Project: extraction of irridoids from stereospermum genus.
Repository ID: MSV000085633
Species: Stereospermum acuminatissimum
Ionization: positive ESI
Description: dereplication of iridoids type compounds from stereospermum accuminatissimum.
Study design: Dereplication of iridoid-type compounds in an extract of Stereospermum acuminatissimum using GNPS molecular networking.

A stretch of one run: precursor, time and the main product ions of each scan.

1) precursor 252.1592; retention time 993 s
81.071	5
93.070	4
104.048	7
105.056	11
106.060	5
109.065	4
111.042	4
111.119	3
120.081	100
121.061	4
121.083	7
131.083	4
132.103	4
139.038	5
145.028	3
146.097	11
146.974	3
147.114	5
155.001	3
158.964	3
160.010	4
176.060	3
181.084	5
184.979	5
193.071	5
194.074	4
196.003	4
199.063	9
206.989	4
207.126	4
209.968	3
212.071	5
219.067	8
230.945	5
233.123	4
235.135	3

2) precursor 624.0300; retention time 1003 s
125.991	3
191.960	1
229.921	1
245.937	2
247.933	3
248.980	2
250.912	1
266.927	1
267.940	2
269.937	3
274.933	2
287.947	2
289.944	5
290.926	2
291.939	2
309.953	2
311.948	2
331.953	8
333.947	2
349.964	1
351.960	4
373.964	2
393.970	9
394.973	1
413.975	5
415.971	3
455.987	6
457.981	1
475.993	6
477.989	7
478.992	1
540.006	10
541.008	2
558.017	5
622.029	100
624.034	5

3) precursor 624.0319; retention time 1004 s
125.992	5
204.974	3
227.990	2
245.937	2
247.932	3
248.915	2
267.941	3
269.938	3
274.933	2
285.950	3
287.948	6
289.942	5
290.927	3
291.938	3
309.953	3
329.958	3
331.954	5
349.964	2
351.961	4
352.945	3
373.964	2
391.974	2
393.970	11
394.974	2
395.965	3
413.976	8
415.971	4
455.987	8
475.993	9
476.995	2
477.989	11
540.006	13
541.010	2
558.016	5
622.029	100
624.035	5

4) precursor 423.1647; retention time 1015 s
91.055	5
101.060	3
103.076	2
109.065	3
109.101	2
117.033	5
119.049	9
121.101	2
123.045	2
123.082	3
134.036	2
135.045	17
136.048	2
137.059	7
137.096	2
140.079	2
145.028	11
147.043	8
162.091	2
163.039	100
164.042	6
165.090	5
168.998	2
169.081	2
173.095	2
179.067	2
193.087	2
194.093	2
197.080	2
211.095	4
265.085	2
281.103	2
327.090	2
364.970	2
377.847	2
390.127	2

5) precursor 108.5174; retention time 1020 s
55.053	2
55.934	8
56.968	3
72.937	5
85.007	3
85.964	5
86.007	2
87.004	98
87.924	2
90.010	3
90.947	17
94.012	14
95.013	8
96.010	100
97.010	4
99.012	8
99.948	16
100.942	4
103.018	6
104.976	3
105.014	6
105.934	3

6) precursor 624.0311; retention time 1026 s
125.992	2
204.973	2
245.937	4
247.931	2
268.988	1
269.938	3
274.933	3
287.947	4
289.943	4
290.928	3
291.939	3
292.922	2
311.950	2
329.956	2
331.954	8
333.949	3
349.964	2
351.961	6
353.956	2
371.967	2
373.964	3
391.973	2
393.970	11
395.965	2
411.979	2
413.976	8
415.971	4
455.987	5
475.993	6
476.995	2
477.989	8
540.006	13
541.007	2
558.016	6
622.028	100
624.033	4

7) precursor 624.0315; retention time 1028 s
125.992	3
204.973	3
206.969	2
243.939	3
245.937	4
247.932	3
248.981	2
267.939	2
269.938	3
274.933	2
287.948	2
288.931	2
289.943	4
290.927	3
291.940	3
309.951	2
311.949	2
329.957	2
331.953	8
333.951	2
349.964	3
351.960	5
393.970	9
411.981	2
413.976	7
415.973	5
455.987	7
475.993	6
476.996	2
477.989	8
540.006	12
541.010	3
558.017	6
559.021	2
622.029	100
624.034	4

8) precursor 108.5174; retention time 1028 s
55.042	3
55.935	8
66.951	3
67.952	3
68.952	2
84.003	2
86.006	7
87.004	100
87.048	5
88.951	3
90.949	20
91.054	5
94.015	3
95.012	12
95.046	3
96.009	51
99.012	3
99.949	12
104.017	6
106.964	12

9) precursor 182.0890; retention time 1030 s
55.017	3
90.903	4
91.055	27
92.057	6
95.049	3
98.984	4
105.069	3
108.960	2
111.046	5
115.056	2
118.041	3
119.049	45
120.050	2
121.039	3
121.089	2
134.998	2
136.077	2
137.029	2
137.060	4
138.091	3
140.077	5
140.950	4
141.054	2
141.951	2
143.017	3
147.044	100
148.047	13
149.025	2
153.007	6
153.024	3
157.990	2
160.079	2
160.981	2
163.038	4
163.148	2
176.978	3

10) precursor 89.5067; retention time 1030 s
55.934	9
65.924	5
72.937	5
84.005	9
87.003	100
88.004	7

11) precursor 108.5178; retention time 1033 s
45.033	3
53.938	3
55.934	7
57.934	4
65.952	4
68.953	2
78.001	5
81.936	3
84.002	8
86.006	3
87.004	100
87.043	3
88.954	3
90.947	21
94.099	3
95.011	8
96.009	51
98.951	3
99.947	25
99.970	3
103.017	4
103.052	4
105.019	3

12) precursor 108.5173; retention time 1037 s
45.033	3
54.937	4
55.934	10
67.049	3
68.954	5
72.938	4
77.003	5
86.004	4
87.004	100
90.948	33
93.008	4
94.012	4
96.009	64
96.971	4
98.013	4
98.951	3
99.948	20
100.948	3
104.019	6
105.014	5
105.934	5

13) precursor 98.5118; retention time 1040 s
55.935	27
58.059	47
69.045	53
87.005	100
90.948	42
96.010	98

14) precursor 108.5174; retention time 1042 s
55.934	4
68.953	3
77.997	3
81.032	5
84.975	3
86.004	4
87.004	100
88.023	3
90.947	13
93.021	4
94.013	3
94.029	4
94.039	4
95.012	3
96.009	63
97.011	6
97.954	4
98.008	3
99.015	3
99.948	21
101.018	4
103.017	4
104.972	5
105.015	3

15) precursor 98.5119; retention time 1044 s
55.934	31
67.950	31
87.004	100
96.009	43

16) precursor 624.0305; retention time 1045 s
125.992	3
204.973	2
245.936	2
247.932	3
248.980	2
267.942	4
269.937	3
274.932	4
287.948	3
289.942	6
290.928	4
291.939	3
309.952	2
311.948	3
329.958	3
331.952	4
333.951	2
349.961	2
351.959	5
352.944	3
373.964	2
393.969	11
395.966	3
411.980	2
413.976	7
415.973	4
455.987	6
457.984	2
475.994	5
477.988	7
540.006	16
541.007	4
558.016	4
559.019	2
622.028	100
624.034	5

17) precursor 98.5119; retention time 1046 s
55.933	19
58.030	36
58.065	20
87.004	100
88.952	12
90.948	10
92.985	14

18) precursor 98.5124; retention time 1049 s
46.968	54
62.963	77
71.951	77
86.007	92
90.947	52
95.013	75
97.011	100

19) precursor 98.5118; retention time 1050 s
57.936	71
59.930	49
70.030	60
79.055	71
82.105	100
87.004	96
91.010	56
93.954	58

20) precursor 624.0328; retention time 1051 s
125.992	4
168.003	2
245.937	3
247.933	3
267.941	2
269.937	4
274.931	2
285.950	2
287.948	6
289.942	6
290.927	3
291.939	2
309.951	2
311.948	2
329.958	3
331.953	6
333.949	3
349.964	2
351.960	5
352.943	2
353.955	2
373.964	2
391.974	2
393.970	11
411.981	2
413.976	7
415.971	4
455.987	6
457.982	3
475.992	10
477.989	9
540.006	14
541.010	3
558.015	6
622.029	100
624.033	4

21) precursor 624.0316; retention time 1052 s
125.992	2
243.941	2
245.937	2
246.922	3
247.932	4
248.918	2
267.942	3
269.937	3
274.932	2
287.947	4
289.943	4
290.006	2
290.928	2
291.939	3
309.949	2
311.948	2
329.956	2
331.954	9
333.949	2
349.964	2
351.959	4
353.955	2
373.965	2
393.971	9
413.977	6
415.972	4
455.987	6
457.984	2
475.994	6
477.990	6
478.991	2
540.007	12
541.008	3
558.017	5
622.029	100
624.033	5

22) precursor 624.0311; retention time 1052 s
206.969	2
245.938	4
247.932	3
248.917	2
248.981	2
267.942	2
269.937	4
274.933	2
285.952	1
287.946	4
288.932	1
289.943	5
290.926	3
291.940	3
329.958	3
331.952	5
333.948	3
351.959	5
352.946	2
353.955	3
371.967	2
373.965	3
393.971	9
395.965	2
411.981	2
413.976	7
415.973	4
455.986	6
457.984	3
475.993	7
477.989	9
540.006	11
541.009	3
558.016	5
622.028	100
624.035	3

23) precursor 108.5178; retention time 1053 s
55.934	6
72.937	3
84.002	4
86.006	12
87.004	100
90.947	16
91.055	5
94.012	22
95.010	6
96.009	72
97.952	3
98.014	8
99.023	3
99.948	16
105.015	3
106.013	4
106.966	4

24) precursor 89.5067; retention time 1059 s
55.934	18
56.013	15
86.007	26
87.005	100

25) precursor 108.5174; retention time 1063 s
55.935	7
72.937	2
77.999	7
78.070	3
87.004	100
87.064	4
88.006	3
89.009	3
90.012	3
90.947	24
93.008	4
94.011	3
95.012	6
95.947	3
96.009	45
97.011	4
99.949	14
102.020	2
103.018	5
105.007	4
106.963	4

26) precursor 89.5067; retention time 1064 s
54.937	22
63.022	22
65.038	16
87.005	100

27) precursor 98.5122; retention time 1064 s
55.934	51
56.965	39
69.033	31
87.004	96
88.005	100
90.947	70
95.011	51
96.997	65

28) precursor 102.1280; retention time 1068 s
56.048	4
56.964	6
58.028	5
58.064	27
59.061	5
59.069	6
61.026	5
74.095	13
86.025	4
89.040	5
90.946	5
102.128	100

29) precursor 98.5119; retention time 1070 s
54.937	66
56.965	40
82.072	50
87.004	84
95.017	100

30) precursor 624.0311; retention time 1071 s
125.992	3
204.974	3
245.937	3
247.933	2
248.981	2
265.945	2
267.941	3
269.936	3
274.932	4
287.948	4
289.944	5
290.927	2
291.940	2
311.948	2
329.958	3
331.954	6
333.950	2
351.959	5
353.956	3
373.963	2
391.974	2
393.970	12
395.966	2
413.976	6
414.977	2
415.971	4
455.986	5
456.989	2
457.982	3
475.993	10
477.989	6
540.005	14
541.009	3
558.015	5
622.028	100
624.033	5

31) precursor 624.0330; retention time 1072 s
125.992	3
245.937	4
246.921	2
247.933	2
248.980	3
267.941	2
269.937	3
274.930	2
287.949	3
288.931	2
289.945	5
290.930	4
291.938	3
309.951	2
311.946	2
329.959	2
331.953	9
333.947	2
349.963	3
351.962	4
353.955	2
373.964	3
391.977	2
393.969	9
413.976	6
415.971	4
455.988	6
457.982	2
475.993	6
476.995	2
477.989	8
540.006	13
541.009	3
558.017	4
622.029	100
624.033	4

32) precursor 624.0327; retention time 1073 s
125.992	3
186.963	2
204.973	2
206.969	2
245.938	3
247.933	3
248.981	2
267.942	3
269.936	4
287.947	4
289.942	5
290.927	3
291.939	2
309.951	3
311.948	3
329.957	3
331.953	6
333.947	2
349.965	2
351.959	5
371.967	2
373.962	2
391.974	2
393.970	11
395.965	2
413.976	6
415.974	3
455.987	7
457.985	2
475.993	10
477.988	9
540.005	14
541.010	3
558.016	5
622.029	100
624.033	4

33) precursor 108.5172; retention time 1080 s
53.939	3
55.934	3
68.952	4
71.941	3
77.003	3
84.003	4
86.007	18
87.004	100
88.951	4
89.952	3
90.948	26
91.949	3
93.007	6
94.011	5
95.011	5
96.010	74
96.079	4
96.096	3
98.947	3
99.011	5
99.949	26
105.047	3
105.936	6
106.050	2
106.962	4

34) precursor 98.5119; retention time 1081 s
46.995	20
55.042	19
55.935	16
58.030	37
82.066	17
87.004	100
96.009	27
97.010	31

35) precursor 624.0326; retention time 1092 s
123.996	2
125.991	3
245.937	5
246.921	2
247.932	3
267.943	3
268.925	2
269.938	3
274.932	2
287.946	4
288.932	2
289.941	6
290.926	3
291.938	3
292.924	2
309.952	2
311.947	3
329.957	3
331.954	7
333.947	2
349.965	2
351.960	5
353.954	2
373.961	2
393.971	8
413.976	7
415.973	7
455.988	7
457.985	2
475.994	7
477.989	8
540.005	14
541.008	2
558.018	6
622.029	100
624.036	4

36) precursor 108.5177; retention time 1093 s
53.940	4
55.934	10
57.935	3
68.951	3
86.009	6
86.962	4
87.004	100
87.059	5
88.952	4
90.946	10
91.955	4
94.010	4
94.053	5
95.009	3
96.009	79
97.953	3
98.006	4
99.948	32
103.015	6

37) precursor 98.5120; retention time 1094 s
56.965	26
58.029	20
87.005	100
89.952	27
90.949	37
94.012	35
97.010	63

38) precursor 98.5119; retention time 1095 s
55.936	29
57.045	37
58.029	76
68.952	56
87.004	100
97.010	43

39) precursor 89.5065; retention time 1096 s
55.933	14
57.058	26
68.952	23
71.931	14
73.049	16
81.938	19
87.006	100

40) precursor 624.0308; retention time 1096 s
125.992	2
204.973	2
245.936	3
246.919	2
247.932	2
267.941	1
269.936	2
274.934	1
287.947	4
289.943	4
290.927	3
291.939	2
309.951	3
311.948	2
329.958	3
331.953	7
333.950	2
349.963	2
351.959	5
352.944	3
353.957	2
373.964	2
393.969	10
395.967	1
413.978	5
415.971	5
455.987	3
457.984	2
475.993	6
477.989	8
478.992	2
540.005	11
541.007	4
558.016	6
622.028	100
624.032	4
